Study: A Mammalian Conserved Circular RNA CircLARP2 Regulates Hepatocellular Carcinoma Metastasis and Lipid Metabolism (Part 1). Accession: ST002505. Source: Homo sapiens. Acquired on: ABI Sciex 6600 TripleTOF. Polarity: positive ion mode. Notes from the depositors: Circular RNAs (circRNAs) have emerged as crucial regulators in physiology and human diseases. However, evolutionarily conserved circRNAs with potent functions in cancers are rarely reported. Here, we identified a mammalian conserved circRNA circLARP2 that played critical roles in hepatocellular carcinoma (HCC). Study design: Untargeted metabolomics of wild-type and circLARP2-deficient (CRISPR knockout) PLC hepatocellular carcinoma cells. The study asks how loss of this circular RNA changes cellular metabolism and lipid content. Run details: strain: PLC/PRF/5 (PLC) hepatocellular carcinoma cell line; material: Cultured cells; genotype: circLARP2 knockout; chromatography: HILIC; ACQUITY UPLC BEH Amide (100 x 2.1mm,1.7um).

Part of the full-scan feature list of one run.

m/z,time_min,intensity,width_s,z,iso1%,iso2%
370.329,0.54,1.0e4,4,-,-,-
245.101,0.54,7.3e3,4,-,-,-
366.299,0.54,6.9e3,5,-,-,-
270.242,0.54,6.8e3,3,-,-,-
130.067,0.54,3.2e3,7,-,-,-
326.252,0.56,1.6e4,5,-,-,-
310.232,0.56,1.6e4,4,-,-,-
207.160,0.56,1.4e4,2,-,-,-
340.289,0.56,1.2e4,4,-,-,-
243.211,0.56,1.1e4,4,-,-,-
197.153,0.56,7.8e3,5,-,-,-
169.123,0.56,6.9e3,4,-,-,-
130.063,0.56,6.9e3,6,-,-,-
133.086,0.56,5.0e3,3,-,-,-
199.172,0.56,4.9e3,7,-,-,-
195.139,0.56,3.7e3,5,-,-,-
235.167,0.56,3.7e3,10,-,-,-
485.349,0.56,3.5e3,4,-,-,-
512.408,0.57,1.5e4,7,-,-,-
372.347,0.57,1.1e4,2,-,-,-
347.225,0.57,1.0e4,5,-,-,-
331.205,0.57,7.7e3,2,-,-,-
161.117,0.57,7.5e3,4,-,-,-
835.604,0.57,6.6e3,3,-,-,-
194.113,0.57,5.3e3,5,-,-,-
780.546,0.58,1.9e4,3,1,38,-
766.567,0.58,1.5e4,2,-,-,-
807.568,0.58,1.5e4,2,-,-,-
768.582,0.58,1.3e4,3,1,47,-
774.596,0.58,1.1e4,3,-,-,-
748.565,0.58,6.9e3,4,-,-,-
771.601,0.58,5.9e3,3,-,-,-
804.547,0.58,5.3e3,3,-,-,-
556.436,0.58,5.2e3,8,-,-,-
814.625,0.58,4.8e3,3,-,-,-
749.527,0.58,4.6e3,3,-,-,-
743.573,0.58,4.3e3,4,-,-,-
778.529,0.58,3.6e3,4,-,-,-
796.613,0.58,3.3e3,3,-,-,-
754.532,0.59,1.6e4,4,1,54,-
756.547,0.59,1.4e4,3,-,-,-
223.152,0.59,1.3e4,6,-,-,-
678.500,0.59,1.2e4,3,1,43,-
720.548,0.59,5.7e3,4,-,-,-
603.535,0.59,3.8e3,4,1,53,-
248.114,0.59,3.4e3,6,-,-,-
490.316,0.59,2.3e3,7,-,-,-
534.344,0.59,2.3e3,5,-,-,-
314.217,0.59,2.2e3,6,-,-,-
513.530,0.60,1.1e4,3,1,40,-
267.179,0.60,9.6e3,6,-,-,-
402.391,0.60,7.2e3,3,-,-,-
400.374,0.60,6.3e3,4,-,-,-
404.334,0.60,4.0e3,5,-,-,-
726.502,0.60,2.8e3,3,-,-,-
575.499,0.60,2.7e3,4,-,-,-
328.230,0.60,2.1e3,5,-,-,-
485.501,0.62,2.0e4,3,-,-,-
245.135,0.62,5.8e3,6,-,-,-
501.494,0.62,5.7e3,3,-,-,-
529.528,0.62,4.9e3,4,-,-,-
798.530,0.62,4.3e3,6,-,-,-
770.505,0.62,3.8e3,6,1,48,-
402.268,0.62,3.3e3,6,-,-,-
344.350,0.62,2.7e3,5,-,-,-
557.557,0.62,2.3e3,4,-,-,-
650.433,0.63,8.9e3,5,1,43,-
324.287,0.63,4.2e3,3,-,-,-
418.388,0.63,3.5e3,3,-,-,-
312.363,0.64,1.7e4,3,-,-,-
303.170,0.64,1.2e4,3,1,12,-
257.266,0.64,6.1e3,12,-,-,-
550.348,0.64,5.7e3,3,-,-,-
741.525,0.64,4.0e3,3,-,-,-
696.429,0.64,3.9e3,4,-,-,-
270.315,0.64,3.7e3,10,-,-,-
551.334,0.64,2.4e3,6,-,-,-
725.550,0.65,1.8e4,3,1,33,-
675.539,0.65,1.5e4,3,1,58,-
262.235,0.65,1.4e4,4,-,-,-
608.383,0.65,1.3e4,4,1,22,-
652.408,0.65,9.6e3,3,-,-,-
689.554,0.65,9.2e3,3,-,-,-
381.296,0.65,6.9e3,7,1,31,-
314.338,0.65,6.6e3,5,-,-,-
281.295,0.65,6.6e3,2,-,-,-
723.538,0.65,4.5e3,3,-,-,-
740.515,0.65,3.3e3,6,-,-,-
784.486,0.65,3.3e3,3,-,-,-
565.359,0.65,2.9e3,3,-,-,-
270.278,0.65,2.6e3,14,-,-,-
476.303,0.66,9.9e3,11,-,-,-
314.343,0.66,7.5e3,5,-,-,-
270.312,0.66,6.1e3,5,-,-,-
312.327,0.66,5.4e3,10,-,-,-
201.159,0.66,2.7e3,5,-,-,-
256.297,0.66,2.5e3,4,-,-,-
286.309,0.67,1.3e4,8,1,16,-
355.281,0.67,7.9e3,7,-,-,-
239.234,0.67,5.3e3,7,-,-,-
256.226,0.67,2.7e3,6,-,-,-
228.232,0.67,2.6e3,7,-,-,-
387.308,0.68,1.4e4,5,1,28,-
415.337,0.68,1.2e4,7,1,33,-
314.276,0.68,1.2e4,12,-,-,-
340.349,0.68,6.4e3,15,-,-,-
285.294,0.68,5.7e3,9,-,-,-
357.060,0.68,5.2e3,10,-,-,-
427.300,0.68,4.8e3,8,1,34,-
435.391,0.68,4.6e3,7,-,-,-
614.480,0.68,3.9e3,7,-,-,-
198.182,0.68,3.3e3,3,-,-,-
268.268,0.68,3.0e3,5,-,-,-
320.303,0.68,2.9e3,5,-,-,-
273.090,0.68,2.4e3,5,-,-,-
322.315,0.68,2.3e3,4,-,-,-
242.215,0.68,2.3e3,6,-,-,-
301.139,0.68,2.1e3,10,-,-,-
455.331,0.69,5.0e3,10,-,-,-
300.289,0.69,4.7e3,8,-,-,-
193.159,0.69,4.7e3,11,-,-,-
366.372,0.69,2.7e3,9,-,-,-
377.041,0.69,2.7e3,5,-,-,-
226.012,0.69,2.5e3,6,-,-,-
417.034,0.69,2.5e3,5,-,-,-
600.462,0.69,2.3e3,7,-,-,-
227.166,0.69,2.3e3,8,-,-,-
249.255,0.69,2.2e3,10,-,-,-
134.064,0.71,2.9e3,10,-,-,-
248.246,0.71,2.7e3,8,-,-,-
433.279,0.71,2.4e3,25,-,-,-
391.280,0.71,2.1e3,11,-,-,-
672.520,0.71,2.1e3,5,-,-,-
658.504,0.72,3.5e3,5,-,-,-
107.049,0.73,9.2e3,15,-,-,-
307.225,0.74,4.8e3,2,-,-,-
526.425,0.74,2.1e3,38,-,-,-
196.094,0.75,1.5e4,4,-,-,-
381.305,0.75,1.2e4,3,-,-,-
179.069,0.75,9.0e3,4,-,-,-
136.075,0.75,8.5e3,4,-,-,-
281.194,0.75,8.4e3,4,-,-,-
137.059,0.75,5.8e3,4,-,-,-
415.252,0.75,3.2e3,18,-,-,-
688.514,0.75,2.7e3,3,-,-,-
172.093,0.75,2.2e3,4,-,-,-
130.064,0.76,1.7e4,20,1,17,-
367.294,0.76,2.7e3,3,-,-,-
172.096,0.76,2.0e3,10,-,-,-
288.288,0.77,1.9e4,14,1,22,-
102.054,0.77,1.7e4,6,1,6,-
360.371,0.79,3.6e3,9,-,-,-
189.123,0.79,2.3e3,3,-,-,-
400.377,0.79,2.3e3,10,-,-,-
171.137,0.80,6.1e3,10,-,-,-
195.120,0.80,5.0e3,7,-,-,-
388.252,0.81,9.3e3,16,1,24,-
315.110,0.81,4.3e3,6,1,33,-
257.221,0.81,3.4e3,7,-,-,-
314.216,0.81,2.5e3,5,-,-,-
230.247,0.81,2.1e3,8,-,-,-
332.342,0.82,8.3e3,10,1,10,-
267.176,0.82,6.6e3,7,-,-,-
104.070,0.82,6.5e3,7,-,-,-
347.226,0.82,5.4e3,4,-,-,-
315.105,0.82,3.8e3,4,-,-,-
127.039,0.82,2.6e3,12,-,-,-
308.219,0.82,2.4e3,4,-,-,-
229.198,0.82,2.1e3,3,-,-,-
84.044,0.83,7.3e3,7,-,-,-
231.120,0.83,4.9e3,9,-,-,-
132.044,0.83,3.9e3,16,-,-,-
241.189,0.83,2.6e3,8,-,-,-
289.164,0.83,2.6e3,7,-,-,-
329.313,0.83,2.2e3,6,-,-,-
311.232,0.84,6.8e3,4,-,-,-
209.138,0.84,6.7e3,11,-,-,-
241.193,0.84,3.3e3,5,-,-,-
86.059,0.86,5.5e3,6,-,-,-
331.284,0.86,2.9e3,5,-,-,-
344.313,0.86,2.7e3,5,-,-,-
150.054,0.87,8.9e3,8,1,12,-
233.146,0.87,3.1e3,7,-,-,-
358.246,0.87,2.5e3,6,-,-,-
216.195,0.87,2.3e3,5,-,-,-
359.314,0.88,4.1e3,4,-,-,-
158.059,0.88,3.2e3,18,-,-,-
184.094,0.88,2.3e3,7,-,-,-
175.085,0.89,7.7e3,23,-,-,-
100.074,0.89,3.2e3,7,-,-,-
399.032,0.89,2.3e3,5,-,-,-
63.997,0.90,1.1e4,7,-,-,-
258.276,0.90,1.1e4,9,-,-,-
90.055,0.90,7.6e3,5,-,-,-
312.321,0.90,2.8e3,8,-,-,-
284.175,0.91,4.8e3,7,1,28,-
253.162,0.91,4.4e3,18,-,-,-
221.091,0.91,3.7e3,30,-,-,-
345.229,0.91,3.4e3,12,-,-,-
339.291,0.91,2.5e3,12,-,-,-
